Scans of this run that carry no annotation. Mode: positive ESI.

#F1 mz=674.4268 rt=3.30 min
Mass:
59.0498,74.0971,139.0306,147.1858,147.8958,183.1623,185.1600,437.5370,667.5051
intensity:
51,999,41,105,56,647,108,49,45

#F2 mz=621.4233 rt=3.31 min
Mass:
57.0706,74.0970,147.1857,183.1623,185.1593,219.7849,219.8096
intensity:
14,999,98,490,120,14,16

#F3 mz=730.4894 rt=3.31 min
Mass:
57.0708,74.0971,147.1856,183.1624,184.1657,185.1594,292.2279,294.2251,401.2916,403.2879
intensity:
13,999,142,871,18,191,51,24,24,19

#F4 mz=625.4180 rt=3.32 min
Mass:
74.0971,82.0721,147.1853,183.1624,185.1593
intensity:
999,29,94,300,417

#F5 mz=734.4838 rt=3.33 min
Mass:
74.0970,147.1859,183.1623,184.1650,185.1594,292.2270,294.2238,296.2224,405.2905,558.6916
intensity:
999,146,553,34,456,25,54,23,22,20

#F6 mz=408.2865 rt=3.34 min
Mass:
57.0706,74.0971,105.0338,190.1224,192.0813,215.0806,218.1170,267.1493,373.3084,408.2895
intensity:
122,999,201,195,63,61,81,121,52,96

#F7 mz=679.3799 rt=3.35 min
Mass:
74.0971,96.0789,132.0552,134.0520,147.1857,183.1625,205.1437,241.1212,350.1866,352.1850
intensity:
670,91,999,136,78,234,115,128,65,67

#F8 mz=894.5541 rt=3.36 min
Mass:
74.0970,147.1855,183.1625,185.1602,223.9794,292.2281,294.2255,401.2939,403.2914,825.4989
intensity:
759,153,999,303,78,75,62,155,192,46

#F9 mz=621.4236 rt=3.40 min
Mass:
57.0708,74.0971,147.1857,183.1625,185.1595,303.3239
intensity:
14,999,110,490,113,11

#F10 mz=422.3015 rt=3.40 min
Mass:
57.0706,74.0971,86.0971,120.0810,190.1237,204.1377,218.1183,229.9132,258.0145,303.3371
intensity:
87,999,96,142,62,55,51,39,50,48

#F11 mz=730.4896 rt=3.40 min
Mass:
57.0706,74.0971,147.1857,183.1624,184.1656,185.1593,292.2283,294.2260,401.2963,403.2957
intensity:
11,999,147,890,12,181,38,16,23,23

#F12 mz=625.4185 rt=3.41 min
Mass:
74.0971,75.1000,147.1850,183.1623,184.1656,185.1595,224.7978,372.2993,389.7617,439.5355
intensity:
999,35,72,297,40,350,29,29,28,33

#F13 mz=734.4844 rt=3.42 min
Mass:
74.0971,75.1004,147.1862,183.1625,185.1593,218.9200,294.2251,303.3220,403.2920,468.2865
intensity:
999,38,116,492,534,80,26,29,32,26

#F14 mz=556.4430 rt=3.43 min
Mass:
57.0706,59.0498,74.0971,92.0500,117.0910,143.0270,149.8331,303.3280
intensity:
81,124,999,28,60,32,31,51

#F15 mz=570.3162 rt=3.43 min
Mass:
72.0218,74.0971,96.0789,132.0552,134.0518,183.1618,205.1437,252.8175,280.9061,474.4778
intensity:
53,773,82,999,195,117,95,62,55,60

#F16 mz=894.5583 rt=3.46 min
Mass:
69.8927,74.0971,147.1853,183.1623,185.1598,294.2234,375.3064,401.2934,403.2913,405.2863
intensity:
58,832,208,999,321,102,61,184,235,65

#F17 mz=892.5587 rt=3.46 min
Mass:
74.0971,122.1308,147.1853,183.1623,185.1591,292.2287,401.2956,403.2874,467.4994,475.0134
intensity:
709,47,119,999,145,69,207,111,44,52

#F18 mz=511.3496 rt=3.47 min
Mass:
57.0706,70.0658,74.0971,85.0653,116.0708,182.1177,210.1125,229.1551,279.1699,307.1655
intensity:
167,999,991,48,515,595,710,118,83,119

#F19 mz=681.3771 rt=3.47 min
Mass:
74.0971,96.0790,132.0551,134.0525,183.1615,185.1596,205.1447,241.1212,243.1189,303.3407
intensity:
614,94,999,395,263,83,133,91,74,63

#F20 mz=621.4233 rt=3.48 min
Mass:
57.0706,70.0658,74.0971,147.1857,183.1624,185.1595
intensity:
16,46,999,108,543,136

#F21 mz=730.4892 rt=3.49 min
Mass:
74.0971,147.1857,183.1623,185.1594,218.2454,218.2712,292.2268,294.2261,401.2953,403.2899
intensity:
999,132,929,160,24,14,43,22,17,22

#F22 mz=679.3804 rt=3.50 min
Mass:
74.0971,132.0552,134.0523,147.1852,183.1622,185.1595,205.1442,241.1207,303.3411,350.1859
intensity:
541,999,169,70,183,95,194,192,75,84

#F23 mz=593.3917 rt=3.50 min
Mass:
74.0971,183.1620,185.1595,241.8155,417.9368,593.3875
intensity:
575,278,72,55,54,999

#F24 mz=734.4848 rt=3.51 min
Mass:
73.9683,74.0971,75.1004,147.1858,183.1623,184.1664,185.1594,294.2252,303.3203,375.7086
intensity:
19,999,42,122,528,33,537,56,28,23

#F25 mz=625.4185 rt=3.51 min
Mass:
70.0656,74.0971,147.1859,183.1628,185.1592,220.8323,220.8544,349.6678,388.6898,515.6840
intensity:
42,999,119,246,420,76,52,34,34,36

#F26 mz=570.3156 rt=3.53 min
Mass:
65.0926,74.0971,80.9488,96.0790,132.0552,134.0524,162.0423,183.1623,205.1452,534.3968
intensity:
60,819,59,108,999,235,53,137,130,62

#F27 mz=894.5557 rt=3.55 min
Mass:
74.0970,147.1852,183.1623,185.1596,223.9885,292.2271,294.2234,401.2912,403.2914,405.2852
intensity:
937,152,999,328,73,87,66,129,271,51

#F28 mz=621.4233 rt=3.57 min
Mass:
70.0656,74.0971,147.1859,183.1625,185.1595
intensity:
18,999,93,552,119

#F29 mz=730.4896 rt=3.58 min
Mass:
74.0971,147.1858,183.1625,184.1661,185.1595,219.2567,292.2279,294.2249,401.2940,403.2908
intensity:
999,143,969,14,180,39,63,24,29,27

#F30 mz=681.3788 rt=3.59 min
Mass:
74.0970,132.0552,134.0521,183.1622,185.1593,205.1437,207.1414,241.1216,243.1188,352.1833
intensity:
612,999,482,140,94,84,114,82,112,136

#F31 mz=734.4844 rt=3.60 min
Mass:
74.0971,75.1004,147.1857,183.1623,185.1595,186.1623,294.2256,303.3328,403.2901,405.2901
intensity:
999,30,114,539,467,27,46,28,40,36

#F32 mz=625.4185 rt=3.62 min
Mass:
74.0971,75.1003,147.1856,183.1624,185.1595,219.9562,348.7658,521.7550,539.1166,620.6895
intensity:
999,31,98,224,336,87,25,23,24,26

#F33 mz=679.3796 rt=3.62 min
Mass:
74.0971,96.0790,132.0552,134.0522,183.1622,185.1601,205.1450,241.1210,350.1873,352.1858
intensity:
706,104,999,226,214,80,168,114,75,111

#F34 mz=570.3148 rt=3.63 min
Mass:
56.9157,74.0970,96.0787,132.0553,134.0527,183.1624,205.1418,210.2097,224.0577,327.1377
intensity:
57,786,90,999,271,115,68,55,116,52

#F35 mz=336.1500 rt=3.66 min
Mass:
57.0706,74.0971,91.1102,105.0704,150.9762,217.8458,313.1067,321.1259,336.1500
intensity:
27,202,15,19,18,124,21,34,999

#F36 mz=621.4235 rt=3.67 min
Mass:
74.0970,147.1857,183.1623,185.1593,218.9488
intensity:
999,99,477,121,22

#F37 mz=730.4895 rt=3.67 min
Mass:
74.0971,147.1856,183.1624,184.1657,185.1592,219.0949,292.2305,294.2260,401.2935,403.2955
intensity:
999,144,790,13,153,33,25,23,15,16

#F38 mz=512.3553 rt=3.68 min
Mass:
57.0705,74.0971,120.9734,147.1856,183.1627,185.1593
intensity:
42,999,27,39,261,78

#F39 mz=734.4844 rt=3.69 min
Mass:
74.0971,78.9634,147.1858,183.1624,184.1652,185.1595,221.1134,292.2287,294.2248,677.1959
intensity:
999,22,118,519,27,492,54,25,33,27

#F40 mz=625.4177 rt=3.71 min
Mass:
57.0705,74.0971,147.1859,183.1623,184.1641,185.1592,218.1199,218.1458,303.3270,529.0323
intensity:
34,999,107,263,34,389,88,135,62,39

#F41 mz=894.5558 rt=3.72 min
Mass:
74.0970,96.8826,147.1852,183.1625,185.1592,224.8231,292.2291,294.2233,401.2924,403.2910
intensity:
781,53,111,999,365,70,71,62,105,193

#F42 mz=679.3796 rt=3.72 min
Mass:
74.0971,96.0789,132.0551,134.0519,147.1855,183.1620,185.1595,205.1441,241.1200,352.1843
intensity:
602,92,999,188,52,208,64,179,131,90

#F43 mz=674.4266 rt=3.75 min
Mass:
74.0971,147.1855,181.1840,183.1624,185.1587,219.8837,219.9086,303.3318
intensity:
999,142,62,803,117,151,129,112

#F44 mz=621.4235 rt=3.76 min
Mass:
57.0706,74.0971,147.1858,183.1624,185.1593,219.0064,219.0317
intensity:
12,999,96,519,135,29,12

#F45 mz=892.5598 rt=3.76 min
Mass:
74.0971,147.1855,183.1626,185.1597,292.2281,401.2921,403.2920,523.2274
intensity:
738,144,999,170,94,261,158,66

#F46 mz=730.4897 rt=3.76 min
Mass:
74.0971,147.1856,183.1624,184.1652,185.1593,292.2306,294.2241,303.3375,401.2901,403.2896
intensity:
999,152,861,11,165,41,19,10,12,19

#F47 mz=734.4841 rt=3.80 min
Mass:
59.0500,74.0971,75.1002,101.0603,147.1858,183.1625,184.1652,185.1593,294.2229,488.2773
intensity:
31,999,49,99,120,576,33,506,42,30

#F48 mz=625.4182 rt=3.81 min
Mass:
74.0971,75.0997,147.1856,183.1624,185.1595,303.3432,448.6726
intensity:
999,38,88,217,345,56,35

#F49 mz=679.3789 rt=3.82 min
Mass:
74.0971,96.0788,132.0553,134.0521,183.1625,185.1592,205.1438,241.1204,350.1867,517.3870
intensity:
628,137,999,246,265,86,197,134,116,57

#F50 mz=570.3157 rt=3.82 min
Mass:
70.0658,74.0971,96.0790,132.0553,134.0522,183.1625,205.1434,303.3206
intensity:
78,891,136,999,219,110,69,120

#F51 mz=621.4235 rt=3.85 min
Mass:
57.0704,74.0971,147.1858,183.1624,184.1657,185.1594,299.3193,303.3199
intensity:
10,999,107,587,12,141,11,28

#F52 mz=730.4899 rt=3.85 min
Mass:
74.0971,147.1857,183.1624,184.1660,185.1593,292.2272,294.2252,303.3378,401.2939,403.2922
intensity:
952,155,999,24,197,49,14,16,19,21

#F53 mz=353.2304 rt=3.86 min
Mass:
74.0968,96.0776,137.8293,172.0391,198.7706,234.1636,236.0815,335.2197,353.2301
intensity:
68,42,33,45,38,38,121,121,999

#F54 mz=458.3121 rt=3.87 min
Mass:
57.0707,74.0971,82.0330,102.0588,122.1532,153.9012,194.9480,218.2179,218.2445,265.1175
intensity:
68,999,37,40,39,41,44,107,144,73

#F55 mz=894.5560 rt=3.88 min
Mass:
74.0971,88.0395,147.1859,153.1209,183.1624,185.1601,294.2255,303.3438,401.2921,403.2906
intensity:
813,55,148,64,999,329,76,90,190,299

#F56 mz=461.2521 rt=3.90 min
Mass:
57.0706,74.0971,101.1357,132.0552,134.0515,148.1150,229.1329
intensity:
82,999,31,124,38,29,32

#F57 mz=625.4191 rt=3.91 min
Mass:
51.0234,74.0971,147.1852,183.1627,185.1593,219.8216,436.0607,500.0658
intensity:
31,999,82,262,297,108,33,31

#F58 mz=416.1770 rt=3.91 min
Mass:
74.0973,282.1167,283.1231,284.1304,303.3320,335.0653,388.1793,416.1764
intensity:
237,78,999,98,46,40,41,645

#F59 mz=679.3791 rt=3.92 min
Mass:
74.0971,96.0790,132.0553,134.0526,183.1625,205.1445,218.8100,218.8360,241.1212,243.1179
intensity:
614,84,999,162,210,178,88,159,125,89

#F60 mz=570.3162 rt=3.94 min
Mass:
57.9771,70.0660,74.0971,96.0789,132.0553,134.0524,183.1627,185.1610,205.1441,339.7983
intensity:
65,95,860,172,999,359,111,76,130,66

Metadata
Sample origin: Bacillus subtilis
Run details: treatment: sulfadimethoxine
Title: ChemProp2-Xenobiotic Metabolism
Accession: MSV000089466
